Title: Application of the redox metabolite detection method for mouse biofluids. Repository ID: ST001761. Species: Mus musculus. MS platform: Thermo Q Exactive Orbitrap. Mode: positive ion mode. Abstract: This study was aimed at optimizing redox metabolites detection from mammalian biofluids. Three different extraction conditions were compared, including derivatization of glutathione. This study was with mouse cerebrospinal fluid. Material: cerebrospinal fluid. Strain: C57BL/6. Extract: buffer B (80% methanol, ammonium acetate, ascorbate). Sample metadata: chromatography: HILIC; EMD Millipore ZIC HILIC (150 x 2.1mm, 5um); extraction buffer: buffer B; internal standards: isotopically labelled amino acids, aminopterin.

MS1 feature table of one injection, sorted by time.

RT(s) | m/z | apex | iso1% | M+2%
146 | 284.330 | 3.2e4 | - | -
146 | 287.086 | 2.9e4 | - | -
147 | 279.089 | 7.7e4 | - | -
147 | 287.039 | 7.0e4 | - | -
147 | 212.055 | 7.0e4 | - | -
147 | 270.089 | 6.6e4 | - | -
147 | 327.031 | 6.2e4 | - | -
147 | 200.055 | 5.4e4 | - | -
147 | 227.102 | 5.4e4 | - | -
147 | 258.097 | 4.6e4 | - | -
147 | 301.102 | 3.8e4 | - | -
149 | 143.034 | 6.6e4 | - | -
149 | 184.169 | 5.6e4 | - | -
149 | 153.066 | 4.0e4 | - | -
149 | 259.092 | 3.8e4 | - | -
150 | 236.076 | 7.4e4 | - | -
150 | 240.062 | 5.8e4 | - | -
150 | 211.070 | 5.7e4 | - | -
150 | 290.086 | 4.1e4 | - | -
150 | 179.026 | 3.4e4 | - | -
152 | 142.077 | 5.5e4 | - | -
152 | 228.096 | 4.7e4 | - | -
153 | 212.149 | 8.1e4 | - | -
153 | 138.994 | 7.2e4 | - | -
153 | 153.028 | 6.5e4 | - | -
153 | 149.107 | 5.1e4 | - | -
153 | 327.128 | 4.6e4 | - | -
153 | 177.112 | 4.5e4 | - | -
153 | 273.071 | 4.5e4 | - | -
153 | 269.086 | 4.0e4 | - | -
153 | 111.117 | 4.0e4 | - | -
153 | 219.095 | 3.6e4 | - | -
153 | 141.070 | 3.5e4 | - | -
155 | 115.054 | 6.8e4 | - | -
155 | 295.237 | 6.6e4 | - | -
155 | 198.076 | 5.6e4 | - | -
155 | 184.060 | 4.9e4 | - | -
155 | 176.092 | 3.2e4 | - | -
156 | 234.097 | 5.3e4 | - | -
156 | 318.081 | 3.4e4 | - | -
156 | 153.127 | 3.3e4 | - | -
156 | 79.021 | 2.8e4 | - | -
156 | 182.045 | 2.4e4 | - | -
156 | 172.181 | 2.3e4 | - | -
158 | 222.108 | 4.4e4 | - | -
158 | 331.113 | 4.2e4 | - | -
159 | 169.133 | 5.4e4 | - | -
159 | 293.222 | 4.9e4 | - | -
159 | 148.076 | 4.0e4 | - | -
159 | 348.092 | 3.5e4 | - | -
159 | 124.076 | 3.4e4 | - | -
159 | 211.169 | 3.3e4 | - | -
161 | 291.008 | 5.8e4 | - | -
161 | 227.018 | 5.0e4 | - | -
161 | 233.084 | 4.7e4 | - | -
161 | 354.123 | 4.6e4 | - | -
161 | 340.123 | 4.4e4 | - | -
161 | 143.039 | 4.0e4 | - | -
161 | 708.486 | 3.9e4 | - | -
161 | 169.122 | 3.8e4 | - | -
161 | 685.201 | 3.7e4 | - | -
161 | 299.037 | 3.6e4 | - | -
161 | 205.133 | 3.6e4 | - | -
161 | 203.183 | 3.5e4 | - | -
161 | 204.050 | 3.2e4 | - | -
161 | 309.226 | 2.6e4 | - | -
162 | 272.995 | 5.4e4 | - | -
162 | 186.149 | 3.3e4 | - | -
162 | 139.075 | 3.0e4 | - | -
164 | 269.095 | 5.2e4 | - | -
164 | 135.080 | 3.0e4 | - | -
165 | 245.005 | 7.1e4 | - | -
165 | 294.117 | 5.8e4 | - | -
165 | 269.026 | 5.3e4 | - | -
165 | 171.029 | 4.3e4 | - | -
165 | 320.097 | 4.0e4 | - | -
165 | 190.071 | 3.9e4 | - | -
165 | 303.118 | 3.8e4 | - | -
165 | 141.102 | 3.8e4 | - | -
165 | 138.091 | 3.7e4 | - | -
165 | 172.097 | 3.6e4 | - | -
165 | 101.023 | 3.4e4 | - | -
165 | 118.068 | 3.2e4 | - | -
165 | 143.107 | 3.1e4 | - | -
165 | 115.075 | 2.9e4 | - | -
165 | 202.071 | 2.9e4 | - | -
165 | 252.091 | 2.7e4 | - | -
167 | 249.060 | 7.0e4 | - | -
167 | 197.092 | 3.7e4 | - | -
168 | 220.019 | 3.6e4 | - | -
168 | 231.049 | 3.0e4 | - | -
168 | 150.112 | 2.6e4 | - | -
170 | 127.045 | 5.6e4 | - | -
170 | 257.076 | 4.4e4 | - | -
170 | 901.802 | 4.4e4 | - | -
170 | 289.055 | 3.9e4 | - | -
170 | 400.305 | 3.3e4 | - | -
170 | 464.143 | 3.2e4 | - | -
170 | 476.321 | 3.2e4 | - | -
170 | 326.377 | 3.2e4 | - | -
171 | 128.047 | 6.4e4 | - | -
171 | 206.987 | 5.4e4 | - | -
171 | 116.016 | 4.8e4 | - | -
171 | 135.003 | 3.6e4 | - | -
171 | 234.060 | 3.5e4 | - | -
171 | 236.112 | 3.3e4 | - | -
171 | 111.117 | 3.2e4 | - | -
171 | 107.060 | 2.8e4 | - | -
173 | 309.217 | 5.2e4 | - | -
173 | 229.998 | 4.5e4 | - | -
173 | 312.118 | 4.2e4 | - | -
173 | 142.050 | 3.8e4 | - | -
173 | 133.086 | 3.5e4 | - | -
173 | 183.101 | 3.4e4 | - | -
173 | 352.123 | 3.0e4 | - | -
173 | 364.136 | 2.9e4 | - | -
174 | 282.108 | 7.3e4 | - | -
174 | 174.076 | 6.7e4 | - | -
174 | 229.118 | 5.4e4 | - | -
174 | 370.134 | 4.2e4 | - | -
174 | 282.118 | 4.2e4 | - | -
174 | 159.157 | 3.4e4 | - | -
174 | 206.139 | 3.0e4 | - | -
174 | 355.284 | 2.8e4 | - | -
174 | 205.137 | 2.6e4 | - | -
174 | 354.123 | 2.2e4 | - | -
176 | 251.123 | 6.4e4 | - | -
176 | 838.781 | 3.6e4 | - | -
177 | 206.066 | 6.6e4 | - | -
177 | 227.055 | 5.4e4 | - | -
177 | 270.315 | 2.9e4 | - | -
179 | 236.014 | 8.2e4 | - | -
179 | 313.112 | 6.4e4 | - | -
179 | 219.050 | 4.4e4 | - | -
179 | 156.065 | 4.3e4 | - | -
179 | 280.104 | 3.9e4 | - | -
179 | 281.063 | 3.3e4 | - | -
180 | 312.092 | 4.0e4 | - | -
180 | 116.071 | 3.4e4 | - | -
180 | 245.076 | 3.0e4 | - | -
180 | 203.102 | 2.9e4 | - | -
180 | 271.092 | 2.8e4 | - | -
180 | 127.012 | 2.1e4 | - | -
182 | 577.412 | 2.7e4 | - | -
182 | 74.079 | 2.2e4 | - | -
183 | 125.034 | 7.9e4 | - | -
183 | 111.055 | 5.5e4 | - | -
183 | 115.050 | 4.2e4 | - | -
183 | 471.104 | 4.2e4 | - | -
183 | 296.097 | 3.9e4 | - | -
183 | 354.284 | 3.1e4 | - | -
183 | 278.086 | 2.5e4 | - | -
185 | 233.914 | 8.0e4 | - | -
185 | 493.407 | 4.6e4 | - | -
185 | 360.977 | 4.1e4 | - | -
185 | 134.081 | 3.9e4 | - | -
185 | 121.966 | 3.7e4 | - | -
185 | 708.486 | 3.1e4 | - | -
185 | 339.139 | 3.0e4 | - | -
185 | 865.801 | 2.6e4 | - | -
185 | 138.055 | 2.5e4 | - | -
185 | 240.142 | 2.5e4 | - | -
185 | 286.091 | 2.3e4 | - | -
186 | 358.979 | 6.9e4 | - | -
186 | 259.092 | 6.8e4 | - | -
186 | 417.039 | 6.7e4 | - | -
186 | 149.013 | 6.4e4 | - | -
186 | 103.955 | 5.2e4 | - | -
186 | 151.012 | 3.5e4 | - | -
186 | 291.252 | 2.9e4 | - | -
186 | 294.081 | 2.9e4 | - | -
186 | 358.201 | 2.7e4 | - | -
188 | 235.913 | 5.7e4 | - | -
188 | 276.071 | 4.0e4 | - | -
188 | 204.050 | 3.9e4 | - | -
188 | 118.086 | 3.4e4 | - | -
188 | 264.155 | 3.4e4 | - | -
188 | 267.118 | 3.1e4 | - | -
188 | 477.397 | 2.7e4 | - | -
189 | 260.998 | 6.3e4 | - | -
189 | 222.061 | 4.7e4 | - | -
189 | 79.021 | 4.1e4 | - | -
189 | 214.253 | 3.5e4 | - | -
189 | 449.293 | 3.3e4 | - | -
189 | 277.055 | 3.3e4 | - | -
189 | 349.123 | 2.9e4 | - | -
189 | 601.521 | 2.6e4 | - | -
189 | 157.122 | 2.3e4 | - | -
189 | 493.349 | 2.1e4 | - | -
191 | 180.077 | 6.3e4 | - | -
191 | 235.118 | 3.8e4 | - | -
191 | 202.071 | 3.2e4 | - | -
191 | 489.359 | 3.2e4 | - | -
191 | 929.833 | 3.1e4 | - | -
191 | 510.311 | 2.8e4 | - | -
191 | 452.394 | 2.7e4 | - | -
191 | 115.075 | 2.7e4 | - | -
191 | 193.122 | 2.3e4 | - | -
192 | 264.107 | 5.3e4 | - | -
192 | 253.179 | 3.5e4 | - | -
192 | 170.117 | 3.4e4 | - | -
192 | 332.999 | 2.4e4 | - | -
192 | 141.139 | 2.3e4 | - | -
194 | 245.113 | 5.6e4 | - | -
194 | 134.045 | 5.1e4 | - | -
194 | 279.206 | 4.8e4 | - | -
194 | 188.092 | 4.8e4 | - | -
194 | 148.097 | 4.1e4 | - | -
194 | 285.071 | 3.5e4 | - | -
194 | 759.220 | 2.9e4 | - | -
194 | 209.003 | 2.2e4 | - | -
195 | 233.003 | 4.2e4 | - | -
195 | 136.039 | 3.1e4 | - | -
195 | 164.067 | 3.0e4 | - | -
195 | 111.117 | 3.0e4 | - | -
197 | 102.055 | 8.1e4 | - | -
197 | 248.112 | 3.3e4 | - | -
197 | 251.175 | 3.1e4 | - | -
197 | 186.185 | 2.9e4 | - | -
197 | 211.169 | 2.8e4 | - | -
197 | 122.060 | 2.6e4 | - | -
197 | 318.081 | 2.5e4 | - | -
197 | 686.200 | 2.2e4 | - | -
197 | 180.159 | 2.2e4 | - | -
198 | 216.086 | 7.0e4 | - | -
198 | 188.019 | 5.7e4 | - | -
198 | 265.190 | 5.3e4 | - | -
198 | 258.980 | 5.1e4 | - | -
198 | 289.273 | 4.6e4 | - | -
198 | 454.155 | 4.4e4 | - | -
198 | 262.092 | 4.2e4 | - | -
198 | 265.102 | 4.1e4 | - | -
198 | 712.643 | 4.0e4 | - | -
198 | 252.123 | 3.3e4 | - | -
198 | 612.181 | 3.3e4 | - | -
198 | 284.331 | 3.2e4 | - | -
198 | 448.349 | 3.2e4 | - | -
198 | 255.170 | 2.9e4 | - | -
198 | 825.770 | 2.9e4 | - | -
198 | 116.107 | 2.8e4 | - | -
198 | 199.108 | 2.8e4 | - | -
198 | 111.092 | 2.8e4 | - | -
198 | 173.153 | 2.7e4 | - | -
198 | 242.027 | 2.5e4 | - | -
198 | 132.065 | 2.5e4 | - | -
198 | 301.102 | 2.3e4 | - | -
198 | 426.123 | 2.2e4 | - | -
200 | 360.128 | 7.2e4 | - | -
200 | 601.100 | 4.7e4 | - | -
200 | 144.065 | 4.6e4 | - | -
200 | 103.047 | 4.6e4 | - | -
200 | 768.704 | 3.7e4 | - | -
200 | 189.087 | 3.6e4 | - | -
200 | 139.018 | 2.9e4 | - | -
200 | 270.315 | 2.9e4 | - | -
200 | 97.040 | 2.8e4 | - | -
200 | 185.117 | 2.7e4 | - | -
200 | 136.062 | 2.7e4 | - | -
200 | 782.720 | 2.7e4 | - | -
201 | 220.045 | 5.8e4 | - | -
203 | 289.102 | 2.7e4 | - | -
203 | 907.847 | 2.7e4 | - | -
203 | 384.150 | 2.2e4 | - | -
203 | 445.119 | 2.1e4 | - | -
205 | 250.086 | 7.5e4 | - | -
205 | 355.284 | 2.6e4 | - | -
206 | 97.076 | 3.9e4 | - | -
206 | 933.863 | 2.5e4 | - | -
206 | 257.998 | 2.2e4 | - | -
208 | 116.070 | 5.6e4 | - | -
208 | 173.056 | 4.3e4 | - | -
208 | 533.386 | 3.5e4 | - | -
208 | 143.154 | 1.9e4 | - | -
209 | 155.045 | 5.6e4 | - | -
209 | 267.049 | 4.7e4 | - | -
209 | 208.190 | 3.5e4 | - | -
209 | 185.165 | 3.4e4 | - | -
209 | 206.102 | 3.1e4 | - | -
209 | 173.119 | 2.6e4 | - | -
211 | 255.033 | 6.1e4 | - | -
211 | 564.118 | 3.4e4 | - | -
211 | 197.153 | 2.8e4 | - | -
211 | 142.086 | 2.2e4 | - | -
212 | 276.019 | 4.8e4 | - | -
212 | 290.086 | 4.8e4 | - | -
212 | 364.087 | 3.7e4 | - | -
212 | 173.042 | 3.4e4 | - | -
212 | 126.066 | 3.3e4 | - | -
212 | 99.055 | 3.0e4 | - | -
212 | 118.068 | 2.7e4 | - | -
212 | 740.673 | 2.7e4 | - | -
212 | 127.075 | 2.4e4 | - | -
212 | 760.217 | 2.1e4 | - | -
214 | 214.071 | 6.7e4 | - | -
214 | 185.083 | 5.1e4 | - | -
214 | 121.076 | 4.9e4 | - | -
214 | 464.143 | 3.0e4 | - | -
215 | 139.086 | 5.2e4 | - | -
215 | 392.118 | 5.0e4 | - | -
215 | 308.102 | 4.8e4 | - | -
215 | 301.102 | 3.6e4 | - | -
215 | 834.752 | 3.4e4 | - | -
217 | 271.063 | 6.8e4 | - | -
217 | 137.071 | 6.7e4 | - | -
217 | 291.087 | 6.7e4 | - | -
217 | 151.060 | 6.7e4 | - | -
217 | 133.049 | 6.0e4 | - | -
217 | 187.107 | 5.8e4 | - | -
217 | 347.060 | 5.7e4 | - | -
217 | 429.102 | 5.6e4 | - | -
217 | 381.190 | 4.7e4 | - | -
217 | 512.195 | 4.5e4 | - | -
217 | 274.092 | 4.3e4 | - | -
217 | 520.435 | 4.3e4 | - | -
217 | 353.062 | 4.1e4 | - | -
217 | 223.063 | 2.8e4 | - | -
217 | 255.097 | 2.8e4 | - | -
217 | 766.688 | 2.8e4 | - | -
217 | 193.158 | 2.4e4 | - | -
217 | 242.284 | 2.3e4 | - | -
218 | 219.097 | 6.7e4 | - | -
218 | 231.097 | 5.2e4 | - | -
218 | 712.642 | 4.3e4 | - | -
218 | 283.092 | 4.1e4 | - | -
218 | 521.381 | 2.8e4 | - | -
218 | 410.185 | 2.1e4 | - | -
218 | 212.212 | 2.1e4 | - | -
220 | 185.101 | 8.3e4 | - | -
220 | 252.969 | 4.8e4 | - | -
220 | 837.770 | 3.5e4 | - | -
220 | 309.226 | 3.4e4 | - | -
220 | 271.109 | 3.0e4 | - | -
220 | 376.974 | 2.8e4 | - | -
220 | 275.257 | 2.8e4 | - | -
220 | 270.315 | 2.7e4 | - | -
221 | 246.961 | 4.5e4 | - | -
223 | 113.066 | 7.3e4 | - | -
223 | 185.085 | 6.8e4 | - | -
223 | 171.185 | 4.2e4 | - | -
223 | 810.751 | 4.2e4 | - | -
223 | 173.153 | 3.4e4 | - | -
223 | 289.065 | 3.4e4 | - | -
223 | 237.169 | 3.2e4 | - | -
223 | 173.092 | 3.1e4 | - | -
223 | 75.093 | 3.0e4 | - | -
223 | 220.081 | 2.7e4 | - | -
223 | 131.085 | 2.6e4 | - | -
223 | 202.071 | 2.6e4 | - | -
223 | 158.117 | 2.6e4 | - | -
224 | 154.061 | 5.6e4 | - | -
224 | 794.721 | 5.1e4 | - | -
224 | 251.046 | 3.9e4 | - | -
224 | 901.801 | 3.8e4 | - | -
224 | 126.055 | 3.8e4 | - | -
224 | 245.076 | 3.0e4 | - | -
224 | 333.299 | 2.9e4 | - | -
224 | 211.088 | 2.7e4 | - | -
224 | 335.108 | 2.7e4 | - | -
226 | 355.116 | 3.8e4 | - | -
226 | 256.092 | 3.7e4 | - | -
226 | 290.050 | 3.6e4 | - | -
226 | 412.108 | 3.4e4 | - | -
226 | 232.081 | 3.1e4 | - | -
226 | 118.050 | 3.1e4 | - | -
226 | 261.120 | 2.6e4 | - | -
226 | 170.093 | 2.4e4 | - | -
227 | 109.076 | 6.1e4 | - | -
227 | 355.284 | 3.2e4 | - | -
227 | 113.039 | 3.2e4 | - | -
227 | 138.055 | 2.9e4 | - | -
227 | 306.299 | 2.4e4 | - | -
227 | 336.105 | 2.1e4 | - | -
229 | 168.065 | 6.0e4 | - | -
229 | 303.082 | 4.7e4 | - | -
230 | 113.068 | 7.9e4 | - | -
230 | 113.077 | 4.3e4 | - | -
230 | 156.077 | 3.4e4 | - | -
230 | 326.377 | 3.4e4 | - | -
230 | 183.101 | 2.9e4 | - | -
230 | 332.998 | 2.2e4 | - | -
232 | 824.768 | 6.9e4 | - | -
232 | 226.071 | 4.7e4 | - | -
232 | 74.099 | 4.2e4 | - | -
232 | 333.045 | 3.7e4 | - | -
232 | 354.284 | 3.2e4 | - | -
232 | 334.337 | 2.8e4 | - | -
232 | 150.055 | 2.8e4 | - | -
232 | 317.149 | 2.8e4 | - | -
232 | 155.118 | 2.5e4 | - | -
232 | 103.955 | 2.4e4 | - | -
233 | 350.071 | 5.8e4 | - | -
233 | 132.102 | 5.3e4 | - | -
233 | 440.139 | 4.7e4 | - | -
233 | 621.438 | 2.7e4 | - | -
233 | 378.102 | 2.4e4 | - | -
233 | 118.086 | 2.4e4 | - | -
233 | 853.801 | 2.2e4 | - | -
235 | 476.321 | 3.6e4 | - | -
235 | 759.219 | 3.1e4 | - | -
235 | 278.268 | 2.9e4 | - | -
